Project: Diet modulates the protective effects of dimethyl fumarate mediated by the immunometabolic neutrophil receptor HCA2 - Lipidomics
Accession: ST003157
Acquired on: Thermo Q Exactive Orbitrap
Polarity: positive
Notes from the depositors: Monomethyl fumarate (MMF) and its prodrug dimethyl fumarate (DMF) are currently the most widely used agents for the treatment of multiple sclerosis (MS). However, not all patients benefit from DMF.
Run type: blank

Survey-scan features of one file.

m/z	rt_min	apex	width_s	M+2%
256.299	36.72	8.9e5	9	-
702.861	36.72	8.8e5	9	-
852.851	36.72	8.7e5	9	-
566.887	36.72	8.2e5	9	-
784.864	36.72	8.1e5	9	-
634.874	36.72	7.9e5	9	-
716.877	36.72	7.7e5	10	-
648.890	36.72	7.7e5	9	-
838.836	36.72	7.7e5	9	-
770.848	36.72	7.6e5	9	-
906.823	36.72	7.6e5	9	-
1056.814	36.72	7.6e5	9	-
580.902	36.72	7.3e5	9	-
974.811	36.72	7.2e5	9	-
1124.802	36.72	6.9e5	9	-
498.899	36.72	6.6e5	10	-
430.912	36.72	6.0e5	10	-
444.928	36.72	5.7e5	10	-
512.915	36.72	5.7e5	9	-
1042.798	36.72	5.2e5	9	-
1192.789	36.72	4.8e5	9	-
866.868	36.72	4.5e5	10	-
934.856	36.72	4.1e5	10	-
1002.843	36.72	4.1e5	9	-
1110.785	36.72	4.1e5	9	-
1070.831	36.72	4.0e5	9	-
1260.775	36.72	3.9e5	9	-
798.880	36.72	3.4e5	10	-
730.893	36.72	3.2e5	11	-
1138.818	36.72	3.2e5	10	-
1178.772	36.72	3.1e5	9	-
594.918	36.72	3.0e5	10	-
662.905	36.72	2.8e5	10	-
1206.806	36.72	2.8e5	9	-
1022.820	36.72	2.8e5	9	-
1328.763	36.72	2.5e5	9	-
1274.795	36.72	2.5e5	9	-
954.833	36.72	2.3e5	9	-
913.830	36.72	2.2e5	10	-
510.506	36.72	2.2e5	135	-
981.818	36.72	2.2e5	7	-
1246.759	36.72	2.2e5	9	-
458.944	36.72	2.2e5	10	-
1396.752	36.72	2.0e5	9	-
1049.806	36.72	2.0e5	7	-
526.930	36.72	2.0e5	10	-
1158.796	36.72	1.9e5	8	-
947.824	36.72	1.9e5	10	-
1342.779	36.72	1.9e5	10	-
886.846	36.72	1.9e5	9	-
482.473	36.72	1.8e5	9	-
1090.809	36.72	1.7e5	9	-
1063.821	36.72	1.7e5	7	-
818.858	36.72	1.7e5	9	-
777.857	36.72	1.6e5	11	-
879.837	36.72	1.6e5	7	-
1015.811	36.72	1.6e5	10	-
845.843	36.72	1.6e5	9	-
1464.736	36.72	1.5e5	7	-
1083.800	36.72	1.5e5	7	-
811.849	36.72	1.5e5	7	-
1314.747	36.72	1.4e5	8	-
1165.805	36.72	1.4e5	7	-
893.854	36.72	1.4e5	7	-
709.870	36.72	1.4e5	11	-
880.884	36.72	1.3e5	11	-
750.871	36.72	1.3e5	9	-
1097.816	36.72	1.3e5	7	-
1410.768	36.72	1.3e5	9	-
961.842	36.72	1.3e5	7	-
1029.831	36.72	1.3e5	11	-
675.876	36.72	1.3e5	13	-
743.863	36.72	1.3e5	9	-
362.925	36.72	1.2e5	9	-
1185.781	36.72	1.2e5	7	-
1226.784	36.72	1.2e5	7	-
948.872	36.72	1.2e5	11	-
1016.859	36.72	1.2e5	13	-
541.873	36.72	1.2e5	25	-
1233.791	36.72	1.1e5	7	-
1151.789	36.72	1.1e5	8	-
682.884	36.72	1.1e5	10	-
940.816	36.72	1.1e5	11	-
1382.734	36.72	1.0e5	10	-
1152.837	36.72	1.0e5	10	-
1084.848	36.72	1.0e5	10	-
1294.770	36.72	1.0e5	10	-
825.867	36.72	1.0e5	9	-
1478.754	36.72	9.9e4	8	-
495.868	36.72	9.7e4	179	-
804.839	36.72	9.0e4	6	-
812.896	36.72	8.6e4	11	-
791.872	36.72	8.5e4	10	-
872.829	36.72	8.5e4	10	-
1220.817	36.72	8.4e4	10	-
376.940	36.72	8.4e4	10	-
563.854	36.72	8.1e4	8	-
723.885	36.72	7.5e4	14	-
757.878	36.72	7.3e4	11	-
549.803	36.72	7.3e4	8	-
549.839	36.72	7.1e4	13	-
1362.754	36.72	6.9e4	10	-
1546.740	36.72	6.6e4	7	-
1498.729	36.72	6.5e4	11	-
1302.768	36.72	6.3e4	11	-
1254.770	36.72	6.3e4	10	-
608.934	36.72	5.6e4	11	-
1600.712	36.72	5.5e4	10	-
676.922	36.72	5.0e4	34	-
1098.805	36.76	9.5e4	10	-
1030.819	36.76	8.1e4	15	-
1166.792	36.76	7.1e4	12	-
744.909	36.76	6.7e4	13	-
1016.802	36.76	6.5e4	12	-
948.814	36.76	5.9e4	17	-
1438.739	36.76	5.3e4	8	-
1263.755	36.76	4.6e4	14	-
1172.810	36.76	3.7e4	11	-
337.074	36.80	1.3e5	9	-
488.955	36.80	8.6e4	11	-
556.942	36.80	8.5e4	11	-
624.929	36.80	8.2e4	11	-
896.880	36.80	6.8e4	11	-
964.866	36.80	6.7e4	10	-
355.069	36.80	6.4e4	15	-
1112.822	36.80	4.3e4	6	-
445.119	36.80	3.6e4	73	-
411.093	36.82	2.4e5	9	16
740.839	36.82	1.4e5	6	-
822.842	36.82	1.4e5	6	-
808.827	36.82	1.4e5	6	-
672.852	36.82	1.3e5	6	-
536.877	36.82	1.3e5	8	-
754.855	36.82	1.3e5	6	-
604.864	36.82	1.3e5	6	-
890.830	36.82	1.2e5	6	-
876.814	36.82	1.2e5	6	-
540.889	36.82	1.2e5	14	-
958.818	36.82	1.2e5	6	-
686.867	36.82	1.1e5	6	-
1026.805	36.82	9.8e4	6	-
341.108	36.82	9.4e4	12	-
371.100	36.82	8.9e4	16	-
299.061	36.82	6.9e4	12	-
744.852	36.82	6.7e4	9	-
1080.777	36.82	6.6e4	6	-
1162.780	36.82	5.8e4	6	-
486.917	36.82	4.8e4	9	-
636.907	36.82	3.7e4	5	-
608.876	36.84	1.6e5	15	-
485.112	36.84	1.4e5	10	26
622.892	36.84	1.1e5	9	-
962.829	36.84	1.1e5	12	-
758.867	36.84	8.4e4	9	-
894.842	36.84	7.6e4	15	-
472.901	36.84	7.5e4	9	-
880.824	36.84	7.4e4	12	-
676.863	36.84	6.0e4	9	-
1152.776	36.84	4.5e4	12	-
936.826	36.84	3.8e4	5	-
